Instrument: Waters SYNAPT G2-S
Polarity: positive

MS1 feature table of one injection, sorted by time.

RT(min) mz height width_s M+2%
12.28 663.455 1.0e3 23 -
12.28 729.556 5.7e2 37 -
12.28 774.564 5.1e2 45 -
12.36 754.538 1.7e3 28 -
12.36 776.508 1.5e3 45 -
12.36 382.314 9.9e2 93 -
12.36 201.073 6.6e2 77 -
12.36 191.129 5.8e2 65 -
12.36 711.529 5.2e2 25 -
12.36 777.530 4.8e2 61 -
12.36 842.578 4.4e2 32 -
12.36 717.511 4.2e2 24 -
12.36 734.654 3.9e2 40 -
12.36 151.087 3.6e2 73 -
12.41 199.180 1.7e3 222 -
12.41 840.555 1.4e3 28 -
12.41 836.618 1.1e3 32 -
12.41 187.125 9.2e2 90 -
12.41 109.076 8.0e2 93 -
12.41 375.215 6.8e2 41 -
12.41 812.519 6.3e2 68 -
12.41 821.543 5.5e2 68 -
12.41 697.549 5.2e2 15 -
12.41 192.138 4.8e2 93 -
12.41 735.664 3.7e2 28 -
12.41 165.137 3.3e2 32 -
12.49 111.091 1.0e3 48 -
12.49 712.557 6.2e2 43 -
12.49 243.120 6.2e2 85 -
12.49 789.528 6.1e2 28 -
12.49 696.568 6.1e2 28 -
12.49 710.582 5.4e2 48 -
12.49 151.123 5.2e2 85 -
12.49 768.503 5.1e2 28 -
12.49 824.570 5.1e2 45 -
12.49 150.128 5.0e2 52 -
12.49 709.527 5.0e2 41 -
12.49 814.624 4.8e2 33 -
12.49 773.500 4.6e2 20 -
12.49 231.121 4.3e2 28 -
12.49 831.509 4.1e2 24 -
12.49 727.545 3.5e2 24 -
12.49 337.234 3.2e2 28 -
12.49 103.075 3.1e2 20 -
12.55 692.593 1.7e3 20 -
12.55 125.107 1.5e3 171 -
12.55 174.128 1.3e3 192 -
12.55 695.571 7.9e2 44 -
12.55 354.283 6.2e2 80 -
12.55 335.126 6.0e2 20 -
12.55 712.542 5.1e2 41 -
12.55 726.553 4.5e2 20 -
12.55 189.114 3.9e2 35 -
12.55 838.536 3.9e2 33 -
12.61 722.640 1.8e3 15 -
12.61 846.730 1.6e3 24 -
12.61 815.534 1.6e3 57 -
12.61 743.459 1.4e3 20 -
12.61 827.546 9.1e2 20 -
12.61 840.536 7.1e2 68 -
12.61 164.118 6.4e2 113 -
12.61 368.423 6.2e2 101 -
12.61 759.429 4.8e2 24 -
12.61 120.102 3.1e2 45 -
12.69 790.519 6.3e2 40 -
12.69 761.445 5.3e2 25 -
12.75 798.533 1.4e3 13 -
12.75 781.502 7.9e2 32 -
12.75 732.543 7.2e2 41 -
12.75 645.488 5.6e2 35 -
12.83 841.560 1.4e3 24 -
12.83 746.484 5.1e2 40 -
12.83 824.582 3.8e2 24 -
12.83 833.525 3.5e2 28 -
12.83 818.040 3.4e2 24 -
12.89 804.038 1.2e3 33 -
12.89 831.064 1.0e3 52 -
12.89 822.545 9.5e2 37 -
12.89 826.582 6.3e2 28 -
12.97 830.047 1.2e3 20 -
12.97 848.518 9.5e2 20 -
12.97 808.069 7.4e2 17 -
12.97 807.774 5.9e2 20 -
12.97 806.472 5.6e2 24 -
13.02 848.567 9.2e2 37 -
13.02 837.034 6.3e2 28 -
13.02 807.499 6.0e2 32 -
13.02 716.525 4.5e2 77 -
13.08 807.637 5.2e2 28 -
13.16 716.546 1.2e3 12 -
13.16 740.508 3.9e2 24 -
13.30 708.626 1.8e3 24 -
13.30 173.078 1.8e3 33 -
13.30 710.640 1.6e3 17 -
13.30 686.553 1.6e3 12 -
13.30 826.545 1.2e3 41 -
13.30 361.145 1.1e3 20 -
13.30 688.570 1.1e3 12 -
13.30 185.114 1.0e3 34 -
13.30 150.102 9.6e2 24 -
